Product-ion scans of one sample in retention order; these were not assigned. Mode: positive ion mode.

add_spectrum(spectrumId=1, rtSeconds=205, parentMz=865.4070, mass_to_charge=[149.0605,171.0461,180.1058,181.1094,185.1193,193.0958,243.0694,245.0977,275.0656,301.1536,305.1738,324.8942,354.1013,365.1382,378.9965,387.1384,397.0622,397.1817,422.2100,440.1790,441.1740,442.1746,499.3817,500.2003,613.3028,635.9388,664.2215,665.2746,673.5225,693.5949,738.0752,798.7886,820.3637,832.1566,838.8804,857.8978], y=[11,10,10,9,8,9,9,9,8,21,10,10,9,9,11,8,12,10,10,100,22,11,10,8,9,10,8,9,9,8,12,12,11,9,9,13])

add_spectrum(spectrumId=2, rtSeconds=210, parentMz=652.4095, mass_to_charge=[135.0828,146.0968,147.0800,149.0979,172.0529,179.0723,255.2099,256.2121,273.2202,274.2247,281.0948,323.0865,337.1048,337.2046,338.1082,343.1179,384.2821,386.9741,395.3010,400.1381,412.3202,413.3256,420.1222,443.3112,444.3066,455.1458,472.2684,472.3398,473.3492,498.4001,505.1279,557.1663,561.9791,628.6993,646.3130,652.4005], y=[21,8,15,15,10,11,9,11,55,10,9,9,59,9,16,8,13,9,12,13,48,43,9,33,13,8,10,100,29,8,8,8,9,10,8,24])

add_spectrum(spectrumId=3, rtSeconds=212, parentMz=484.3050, mass_to_charge=[95.0868,110.0729,134.1044,136.0780,173.0737,188.1446,198.8371,210.0208,218.1225,223.1486,239.0515,243.0510,256.1320,293.0471,296.8933,309.2196,325.1146,326.1762,349.7328,353.0921,361.1929,373.0003,374.0212,394.9852,400.0768,402.8881,412.0453,436.8312,441.1542,453.6692,456.4371,460.0053,464.3374,471.2069,482.2806,484.3051], y=[10,10,6,12,7,7,8,6,7,9,6,9,6,7,9,6,6,6,7,7,6,8,7,11,6,7,6,7,7,6,10,8,7,8,12,100])

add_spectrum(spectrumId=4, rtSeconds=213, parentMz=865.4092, mass_to_charge=[81.0703,180.1011,181.0998,202.0692,203.0773,274.0974,285.0720,301.1510,301.9066,303.1699,305.1429,352.8348,363.1433,414.9863,433.1078,437.1806,440.1381,440.1826,441.1811,442.1852,469.0053,475.9102,516.3601,529.1982,563.2502,565.2505,578.0330,583.0686,589.3037,642.6046,676.8575,696.7988,698.3144,780.5771,847.3497,861.1707], y=[10,37,11,10,9,8,10,18,9,12,9,9,9,10,10,12,10,100,40,16,10,11,12,10,11,13,10,9,10,12,12,8,9,10,10,13])

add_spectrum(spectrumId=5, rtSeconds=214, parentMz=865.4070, mass_to_charge=[136.0717,170.0331,180.1077,203.0866,264.1013,272.0992,274.0963,275.1012,301.1604,303.1660,332.3480,336.9909,373.0615,397.1748,409.8790,422.1700,437.0441,440.1769,441.1608,442.1893,459.2740,482.9349,504.2342,540.6666,548.0920,552.9349,563.2415,565.2667,586.3682,589.6682,720.3369,784.5542,798.2787,800.9490,806.5753,862.3809], y=[8,9,21,8,9,8,10,11,11,12,10,8,12,8,11,10,10,100,10,18,8,10,9,13,9,8,9,10,10,9,9,11,9,9,11,12])

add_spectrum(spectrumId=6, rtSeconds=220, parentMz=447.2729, mass_to_charge=[84.0809,85.0326,109.0591,119.0819,121.1045,122.0725,149.0654,154.0746,155.1061,156.1007,157.1040,161.1307,175.1166,193.1457,198.9685,211.1394,233.1098,255.2128,259.1252,305.0673,313.1199,316.1542,319.2307,342.2021,344.6577,349.0583,360.1090,361.0265,407.0122,417.2300,420.3062,430.3285,431.3316,445.2636,445.6689,447.2713], y=[5,4,5,6,5,4,5,6,6,5,4,7,6,5,7,4,5,11,4,4,5,6,6,4,5,7,4,6,5,6,5,100,36,7,11,90])

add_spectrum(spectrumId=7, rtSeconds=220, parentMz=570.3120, mass_to_charge=[110.0717,157.1029,164.1094,178.1169,255.2175,256.2136,279.9388,347.0364,353.1836,357.1110,361.1025,375.1026,379.1081,386.2164,395.3170,412.3242,430.3310,433.9825,440.0902,443.7548,445.2897,454.3203,459.2512,471.2792,472.3413,473.3281,474.2654,481.2576,500.1824,510.2888,538.3239,552.3005,553.6552,561.5324,568.2953,570.3067], y=[6,6,6,5,24,15,6,6,9,6,6,9,6,6,8,9,6,7,8,6,5,9,5,9,7,6,6,7,7,40,10,12,7,7,6,100])

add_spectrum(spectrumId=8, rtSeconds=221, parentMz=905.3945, mass_to_charge=[207.0791,216.9295,217.0840,235.0746,272.2095,329.0075,331.0626,334.1109,349.3933,376.0419,377.1653,400.3297,457.0803,463.9841,533.4990,579.2033,597.2310,611.2334,616.9673,626.1888,679.2742,683.6789,693.0316,709.2139,715.2552,732.1794,733.6398,750.4387,762.3386,803.1360,813.9648,814.5197,850.0593,855.5239,862.6365,905.3975], y=[6,6,7,6,6,6,7,6,6,6,5,5,6,7,6,6,18,7,6,6,6,8,6,6,8,6,9,7,7,6,6,6,6,8,7,100])

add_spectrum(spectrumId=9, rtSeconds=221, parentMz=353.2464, mass_to_charge=[95.0848,117.0684,131.0894,142.0751,143.0866,145.1038,155.0903,157.1034,169.1069,173.1337,185.1263,186.1358,197.1315,209.1319,211.1485,221.1474,223.1727,227.1411,249.1397,252.1867,264.1681,285.1870,287.1747,287.2019,291.1397,297.1849,303.2611,316.6568,317.1536,317.2250,319.9679,334.1371,337.2446,340.1100,346.6779,353.2451], y=[7,4,7,6,8,8,10,12,4,4,4,4,9,6,10,6,5,6,4,4,4,6,4,11,6,4,4,4,4,12,5,4,5,4,5,100])

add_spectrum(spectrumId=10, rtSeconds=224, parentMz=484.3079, mass_to_charge=[124.0132,137.0929,142.0158,157.1352,162.1112,163.1126,179.0221,180.9324,188.0121,241.1800,252.0948,253.1680,266.1177,276.9171,284.9596,307.7961,321.1805,325.1797,337.0540,338.9640,353.2441,356.2095,374.1747,376.9702,382.4078,392.4755,393.6672,402.2054,410.8904,412.0680,430.7623,438.0608,448.1406,481.3054,482.1150,484.3076], y=[6,6,7,5,7,5,7,6,6,5,7,7,7,9,6,5,7,7,6,8,7,6,6,7,8,6,6,6,6,8,6,8,9,6,7,100])

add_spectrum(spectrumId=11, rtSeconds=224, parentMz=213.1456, mass_to_charge=[84.9609,128.9846,133.9247,152.0246,154.9398,155.0655,156.0438,164.0125,172.9419,173.1076,176.0325,213.1467], y=[6,9,13,7,9,5,12,11,7,8,9,100])

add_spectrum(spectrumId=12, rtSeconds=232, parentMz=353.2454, mass_to_charge=[81.0698,101.0578,107.0855,131.1667,147.1283,153.0885,155.0866,163.1194,170.1092,181.1004,192.8866,195.1367,203.1401,211.0420,211.1477,217.1618,223.0518,223.9807,227.1631,235.1482,243.1748,250.0683,252.1963,258.1047,277.1285,287.2039,298.1372,298.1880,309.2285,317.2258,320.3947,325.2560,335.2352,343.6555,348.1516,353.2465], y=[9,8,7,10,12,7,8,13,7,13,10,8,7,7,19,7,8,8,7,9,16,8,16,11,8,7,7,9,8,12,12,9,12,8,14,100])

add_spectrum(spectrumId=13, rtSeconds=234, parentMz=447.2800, mass_to_charge=[87.0401,97.0265,119.0269,142.9242,152.0584,158.1026,171.1151,173.1321,190.9548,194.9319,199.1465,207.1025,212.0952,221.1617,222.8456,229.9445,238.0318,238.1737,238.9971,259.0526,263.0833,264.0668,293.1208,297.1485,299.1544,307.1962,380.4432,384.3030,384.4581,404.8666,407.0582,409.6620,420.8876,431.3398,445.3062,447.2794], y=[4,3,5,6,4,3,4,5,4,5,3,3,5,6,4,5,4,6,4,4,3,4,5,4,5,3,4,4,3,4,3,4,4,5,3,100])

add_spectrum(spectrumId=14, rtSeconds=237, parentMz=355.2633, mass_to_charge=[81.0689,83.0459,95.0848,105.0760,119.0838,129.0719,135.1179,145.0989,147.1176,159.1023,167.1032,181.1182,183.0195,184.1212,199.1498,205.1183,207.1442,213.1628,214.1672,215.1913,227.1816,231.1715,244.9613,251.1068,283.0943,296.2447,298.1661,303.1724,305.9626,314.2281,319.2125,331.2109,335.1050,337.2547,345.1359,355.2617], y=[10,7,15,8,9,8,8,7,12,6,9,12,7,7,13,6,12,14,7,7,10,7,7,6,10,8,6,10,7,6,8,8,15,9,9,100])

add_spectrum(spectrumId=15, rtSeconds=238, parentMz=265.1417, mass_to_charge=[115.0552,138.0226,146.0522,158.0869,165.9867,169.0475,170.0772,171.0772,176.0782,177.0717,181.0144,183.0842,191.1075,195.0635,196.1377,199.0647,203.1106,213.0523,215.1168,216.1207,219.0941,219.9827,222.1071,224.1252,224.9847,226.1213,226.9705,230.9981,233.1301,240.1328,242.0260,242.1302,242.1648,254.1420,262.1046,265.1418], y=[4,4,6,5,4,4,4,7,4,5,4,5,9,6,6,4,8,4,5,7,4,4,4,41,6,4,8,5,9,5,5,11,6,8,5,100])

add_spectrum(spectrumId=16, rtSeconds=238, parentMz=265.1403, mass_to_charge=[109.0998,116.9848,134.0222,165.0567,168.1134,170.9844,193.1013,196.1089,207.1030,207.1238,209.0750,215.0288,220.0191,224.1297,225.1295,231.0442,236.1415,242.1382,245.1422,247.0979,247.1294,251.1376,260.0309,265.1415], y=[5,6,3,3,6,4,3,5,3,3,3,4,6,6,4,3,6,5,5,4,3,4,5,100])

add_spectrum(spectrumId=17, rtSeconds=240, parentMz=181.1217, mass_to_charge=[87.0460,95.0858,95.9734,107.0593,112.9895,115.9761,121.1042,126.0639,139.9151,141.9555,158.9700,159.9703,163.0803,163.1145,178.0657,181.1224], y=[9,7,6,6,7,6,7,6,7,5,7,24,7,8,9,100])

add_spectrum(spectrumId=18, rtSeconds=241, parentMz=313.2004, mass_to_charge=[85.0302,105.0327,109.1011,111.0828,132.9585,134.9341,136.0862,149.0602,150.0631,162.9522,168.0386,172.1180,199.1394,209.1550,210.9174,213.1262,213.1548,215.9631,253.1414,255.1207,271.1447,272.1515,282.9565,292.1183,297.0139,303.1389,303.1797,306.1599,311.1547,311.2581,313.1971], y=[9,5,6,6,4,4,5,80,6,5,4,6,8,7,7,4,5,4,6,6,7,7,6,4,5,5,6,7,11,6,100])

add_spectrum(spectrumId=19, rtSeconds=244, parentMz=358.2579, mass_to_charge=[85.0278,93.0664,95.0896,111.0414,113.0358,134.1028,137.1167,144.0997,145.1072,151.1084,166.9082,177.1252,211.0190,212.1067,215.9575,227.1434,232.0875,234.9827,269.0997,288.9167,301.0075,314.9133,315.1789,329.6634,332.8833,337.1064,339.2363,341.2626,343.1678,345.8497,346.0179,349.6968,356.1255,356.1528,356.2616,358.2572], y=[6,10,10,11,6,5,7,6,5,8,8,5,6,8,6,4,6,8,6,5,6,11,5,5,7,6,14,5,6,8,8,5,7,5,46,100])

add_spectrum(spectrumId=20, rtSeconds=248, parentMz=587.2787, mass_to_charge=[118.0758,132.9953,139.0941,164.0722,211.1237,225.1296,239.1555,269.1330,297.1185,299.1416,313.2223,331.1687,342.1580,343.1651,344.1696,345.1828,346.1942,348.2064,360.2051,387.1341,392.1966,401.4258,405.2132,406.2084,407.2177,411.2152,420.2492,423.0450,463.2014,464.2155,465.2253,466.2412,492.0868,506.9032,542.9402,585.2699], y=[4,5,4,12,7,4,5,4,12,7,4,4,5,100,33,4,6,4,6,4,9,4,5,8,6,6,4,4,7,36,12,8,4,4,4,10])

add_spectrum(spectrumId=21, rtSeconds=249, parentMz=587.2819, mass_to_charge=[180.1048,211.1229,269.1289,285.1178,295.1911,297.1261,328.1589,330.1637,333.1821,343.0996,343.1642,344.1708,345.1778,346.1877,346.9095,348.2073,360.2055,363.1732,392.1989,404.1926,411.2193,420.2254,462.2031,463.2127,464.2138,465.2216,467.2303,509.1910,510.1433,527.2014,538.8490,565.4601,573.6188,584.7769,585.2660,587.2850], y=[7,6,7,7,8,7,7,7,11,5,100,38,8,8,6,10,5,5,6,5,10,7,26,8,26,24,6,7,5,5,6,5,6,5,8,65])

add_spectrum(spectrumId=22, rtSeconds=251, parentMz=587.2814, mass_to_charge=[124.0777,133.1007,144.0786,154.8891,173.0945,223.1265,250.8525,285.0720,299.1370,343.1653,344.1688,345.1750,346.1814,347.2060,348.2078,360.2032,390.1793,400.7781,404.1907,405.2108,406.1929,406.2232,411.2250,419.2227,462.2093,463.1465,463.2102,464.2166,465.2242,466.2235,467.2372,556.1993,584.2371,585.2578,585.2878,587.2838], y=[5,5,5,4,4,7,4,4,4,100,25,6,5,7,4,4,8,4,10,5,5,5,13,5,12,5,12,19,11,6,6,5,5,4,4,58])

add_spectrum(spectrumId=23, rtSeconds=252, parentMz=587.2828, mass_to_charge=[80.0585,102.0718,133.0840,146.8381,164.0723,172.0829,223.1223,224.1359,225.1395,273.2330,280.7427,298.1391,299.1390,343.1663,344.1700,345.1767,346.1948,347.2014,360.2069,372.1732,404.2015,420.2228,421.2408,462.2003,463.2151,464.1688,464.2130,465.2285,466.2426,467.2334,474.2437,526.5244,543.2114,579.0978,585.2695,587.2830], y=[3,8,5,3,5,4,5,5,6,4,4,4,5,100,13,4,7,4,6,4,9,4,4,24,21,4,25,12,9,5,4,4,3,4,7,53])

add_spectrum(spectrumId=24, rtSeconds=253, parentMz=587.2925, mass_to_charge=[89.0622,172.9435,175.0852,208.1075,211.1258,221.1423,252.8907,283.1382,298.1237,301.1541,307.1517,319.1396,330.1587,337.1164,343.1647,344.1728,345.1794,346.1807,360.2087,375.1946,390.1883,392.9736,393.2118,404.1942,406.2491,411.2193,420.2264,429.2275,431.4496,462.1990,463.1483,463.2143,464.2262,465.2315,482.2068,585.2736], y=[7,6,7,7,5,6,5,5,6,10,6,5,6,6,100,36,6,9,7,6,5,5,7,24,7,7,5,5,5,35,6,23,20,12,5,19])

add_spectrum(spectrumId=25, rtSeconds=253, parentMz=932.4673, mass_to_charge=[116.0707,120.0816,140.9940,229.0357,245.1261,254.1091,263.1218,306.1554,307.1644,325.2003,325.9370,355.2611,431.2340,453.3548,498.1140,507.1140,530.0149,559.3130,559.3358,560.3436,566.2244,634.2943,642.2766,667.3845,744.4079,752.3945,778.9150,807.4611,843.4484,844.2740,860.9346,874.4411,875.4892,923.4482,928.2139,932.4662], y=[48,15,14,13,18,13,22,21,14,14,15,27,14,14,14,16,14,14,16,17,15,16,14,14,16,14,14,15,15,14,14,34,27,18,14,100])

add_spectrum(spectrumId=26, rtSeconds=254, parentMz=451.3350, mass_to_charge=[109.1007,154.0994,159.0339,177.0239,191.0279,195.0184,199.1468,206.1321,233.9325,241.1962,252.1893,253.2000,257.1838,270.7101,297.0954,323.0619,329.1572,350.1213,357.2904,362.1568,372.8780,372.9212,373.2771,391.2882,404.1584,408.3245,408.4412,408.9691,412.0201,415.3100,422.0930,443.1253,448.2713,449.2271,449.2639,451.3409], y=[20,30,30,30,20,18,20,21,23,30,23,24,19,23,22,28,19,23,28,22,23,20,26,36,29,20,23,30,23,23,23,34,27,26,20,100])

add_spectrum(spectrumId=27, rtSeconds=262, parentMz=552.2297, mass_to_charge=[89.0586,146.0947,147.1217,161.0703,161.1326,217.0337,240.9972,251.1513,270.1101,276.9808,339.1828,349.0619,360.0580,371.0516,395.2238,413.2009,413.2337,414.2389,414.7074,417.2414,426.3112,431.2240,431.2505,440.3648,449.2647,456.1855,493.1942,494.1917,501.3408,511.2043,513.1880,529.2136,530.2216,531.2167,538.2222,552.2309], y=[3,3,4,5,4,4,3,4,7,3,3,4,4,4,18,6,37,19,4,4,3,7,12,4,4,3,15,3,3,34,4,100,28,13,4,5])

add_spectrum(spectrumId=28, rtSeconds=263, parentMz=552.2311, mass_to_charge=[116.9915,122.1059,133.1029,163.1455,176.0441,201.1682,205.0986,207.7850,212.0263,233.0872,332.1582,349.0589,395.2286,396.2338,397.2139,411.2232,413.2360,414.2387,415.0768,417.0245,431.2523,432.1939,432.2469,465.2536,493.1927,494.1995,495.1901,511.2030,512.2124,515.0958,529.1440,529.2114,530.2182,531.2101,547.2280,550.6365], y=[4,4,6,7,4,6,4,5,4,4,6,7,32,5,7,5,56,17,5,6,14,5,12,5,31,11,7,45,11,4,6,100,46,15,5,4])

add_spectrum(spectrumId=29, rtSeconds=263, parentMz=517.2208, mass_to_charge=[99.0431,142.8986,142.9389,144.9373,149.1320,159.1127,160.9501,162.0897,178.9979,180.1011,193.0346,239.1810,249.0214,252.2304,270.2232,287.1701,327.1450,335.2189,351.8809,360.9792,365.1334,378.2246,415.2363,424.2107,435.2614,439.5243,447.1075,456.1809,473.5757,486.1982,489.2662,496.0181,497.1890,512.1969,515.2968,517.2213], y=[7,8,100,27,14,8,10,10,7,7,7,7,13,9,13,11,8,9,7,8,8,7,7,7,11,10,8,7,7,9,13,9,9,7,8,52])

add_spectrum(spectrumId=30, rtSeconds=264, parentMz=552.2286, mass_to_charge=[136.9220,139.1142,155.0983,175.1487,201.1578,222.0466,227.0969,245.1587,264.0374,268.1579,272.9870,296.1238,331.1738,343.0976,395.2240,396.2283,401.0938,413.2358,413.6843,414.2393,431.2438,432.2442,437.2560,449.2704,493.1883,494.1840,511.2066,512.2004,513.1959,513.2565,529.2136,530.2208,531.2112,533.2002,547.2285,549.2842], y=[4,3,3,4,3,4,3,3,4,4,3,4,3,4,18,4,5,48,3,20,32,7,4,5,25,8,49,11,7,3,100,21,12,5,8,4])

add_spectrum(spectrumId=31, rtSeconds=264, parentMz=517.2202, mass_to_charge=[141.0901,142.9389,144.9336,146.0266,151.1045,154.1273,155.1457,169.0463,175.1470,201.1632,215.1853,235.1167,239.1792,245.1367,256.1184,262.1360,262.9922,271.0766,286.1787,290.1117,308.1748,339.0844,343.0048,357.2837,388.1365,394.1790,398.0594,412.0286,461.2868,463.1270,468.7924,500.1309,501.2607,503.2599,515.3726,517.2231], y=[6,100,6,8,6,8,8,6,6,6,9,6,9,7,5,7,6,9,7,5,7,6,8,14,7,7,8,12,7,8,7,8,6,8,6,35])

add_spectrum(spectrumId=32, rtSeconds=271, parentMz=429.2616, mass_to_charge=[122.0603,131.0877,147.1175,203.1521,205.0838,221.1933,230.1777,231.1386,237.1559,242.0490,247.0546,249.1889,251.0995,254.2004,281.1059,288.0812,329.9404,355.2605,359.0479,363.2554,364.2317,370.2497,374.3135,381.7223,391.2983,395.3014,400.8157,404.2464,407.2057,410.2266,411.2041,411.3046,417.7349,418.7574,427.3049,429.2592], y=[4,5,4,4,5,5,3,6,3,3,3,5,4,4,4,4,4,8,5,4,4,6,4,4,5,3,3,7,4,4,4,4,4,4,6,100])

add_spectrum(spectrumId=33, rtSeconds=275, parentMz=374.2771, mass_to_charge=[133.1003,145.1005,147.1172,159.1174,161.1329,171.1175,185.1314,199.1486,211.1478,213.1644,227.1422,227.1790,239.1792,240.1851,245.1523,247.1667,254.2028,255.2079,273.1829,319.2399,337.2533,355.2631,356.2671,357.2682,374.2772], y=[2,4,3,5,3,2,3,5,2,5,3,4,7,2,7,3,7,2,3,3,6,100,27,4,9])

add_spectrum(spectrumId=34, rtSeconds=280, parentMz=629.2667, mass_to_charge=[141.9129,204.0347,222.0495,224.0615,233.9302,240.0493,242.0735,270.0749,301.1497,327.1032,329.1241,337.1371,339.0981,343.1149,345.1151,347.1293,357.1150,358.1179,363.1233,365.1436,374.1357,377.1272,381.1112,383.1161,399.1242,400.1315,401.1392,411.2060,452.1876,506.1948,506.2214,529.3272,551.0708,583.9874,627.2505,629.2620], y=[10,16,21,11,9,11,8,11,9,14,14,9,11,9,31,60,11,12,23,12,9,12,10,11,29,30,41,9,9,15,11,9,11,11,26,100])

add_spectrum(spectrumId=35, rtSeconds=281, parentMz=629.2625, mass_to_charge=[115.9611,180.1018,224.0629,236.9358,240.0564,242.0719,246.9818,256.0551,299.1532,327.1035,329.1227,333.1329,343.1185,345.1116,347.1308,355.1284,357.2714,358.1172,363.1216,364.1254,364.8824,365.1001,365.1414,381.1032,383.1035,389.2014,399.1243,400.1299,401.1376,429.2050,506.1953,508.2127,585.2739,594.7597,627.2506,629.2618], y=[8,13,9,9,12,12,9,11,8,10,10,14,9,39,19,9,9,7,17,10,9,9,28,8,8,9,11,20,13,10,21,21,8,8,16,100])

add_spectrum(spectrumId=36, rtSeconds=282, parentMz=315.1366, mass_to_charge=[85.0283,105.0344,115.0912,120.0783,124.0763,138.0798,149.0590,150.0221,150.0665,155.9785,166.0894,166.9753,173.0524,179.1017,180.1005,181.1069,183.1745,196.0595,198.0743,204.0376,207.7592,222.0427,222.9509,240.0558,241.0614,252.9197,255.1396,258.0252,258.0647,262.0215,264.1762,272.1161,292.1547,301.1539,302.1627,303.1746], y=[7,10,7,13,20,9,83,7,20,7,12,10,6,9,100,21,11,11,6,16,6,17,6,41,20,7,6,8,28,9,9,6,6,28,6,14])

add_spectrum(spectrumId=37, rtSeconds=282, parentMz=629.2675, mass_to_charge=[180.0387,213.9667,238.0700,240.0525,241.0533,246.9720,254.0787,285.0771,286.1325,297.1504,313.1222,327.0984,329.1178,345.1100,345.1535,346.0685,347.1344,348.1421,351.2308,359.1235,363.1248,365.1327,384.1213,387.1153,399.1261,401.1241,454.5399,506.1939,508.2138,509.1767,548.2499,608.0685,610.2339,627.2609,627.2983,629.2692], y=[10,9,9,23,9,8,15,9,9,12,11,20,24,39,12,9,17,10,10,29,18,62,9,9,18,14,9,18,12,11,9,10,11,16,9,100])

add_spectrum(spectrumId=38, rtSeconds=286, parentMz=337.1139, mass_to_charge=[83.0869,88.9522,177.0838,180.1005,181.1001,185.1326,218.0976,225.1263,231.9547,233.8115,240.0501,241.0050,249.0142,250.9456,255.1076,258.7210,260.9424,268.9646,278.1249,283.0137,286.0301,290.2621,296.1394,298.1935,301.1570,302.1548,303.1091,303.1296,303.1692,310.1170,315.0512,315.1323,316.1619,317.1326,321.1717,326.0126], y=[22,20,13,100,15,16,20,21,15,19,24,15,21,21,12,17,14,17,16,23,14,12,13,15,27,28,17,18,19,17,12,17,12,19,26,23])

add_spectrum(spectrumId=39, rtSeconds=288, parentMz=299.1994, mass_to_charge=[81.0711,86.0980,93.0698,109.1004,115.0564,125.0927,131.0880,145.1044,152.0622,155.0127,157.0806,161.1328,165.0742,171.1186,174.9515,191.1514,197.1326,206.0072,221.0414,230.1163,241.1804,248.9376,256.1559,257.1179,257.2484,265.1688,267.1193,271.1847,279.2049,283.0208,284.1707,289.2535,291.0084,294.9237,297.1830,299.2032], y=[11,13,9,10,9,10,23,8,9,7,9,7,9,10,8,9,17,7,12,13,7,7,12,8,10,9,7,8,11,10,14,7,7,14,10,100])

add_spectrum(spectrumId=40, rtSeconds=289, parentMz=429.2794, mass_to_charge=[93.0675,120.0834,131.0013,145.0965,147.0454,157.0851,162.1096,164.9282,176.9592,195.1164,201.8817,212.9814,237.9748,239.1764,240.0578,270.9856,284.9461,295.0237,299.1340,312.1034,318.8892,327.1504,334.1733,350.9272,363.1090,372.0830,386.1970,387.2314,389.1382,399.2160,412.2925,413.3073,417.0112,423.2250,427.3553,429.2846], y=[7,12,7,6,12,7,8,8,7,6,9,7,6,9,9,7,9,7,6,8,8,9,7,8,6,9,8,7,9,9,7,11,6,7,6,100])

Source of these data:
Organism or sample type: Homo sapiens
Mass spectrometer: impact
Preparation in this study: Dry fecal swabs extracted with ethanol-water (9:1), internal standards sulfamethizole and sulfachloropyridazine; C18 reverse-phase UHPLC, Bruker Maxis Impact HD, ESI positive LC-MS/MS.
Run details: extract: ethanol-water (9:1); clinical group: healthy; material: feces; time: day 6; method: C18 reverse phase, ESI positive, Maxis Impact HD
Study: Malawi Legume Study
Keywords: Stool, metabolomics
Accession: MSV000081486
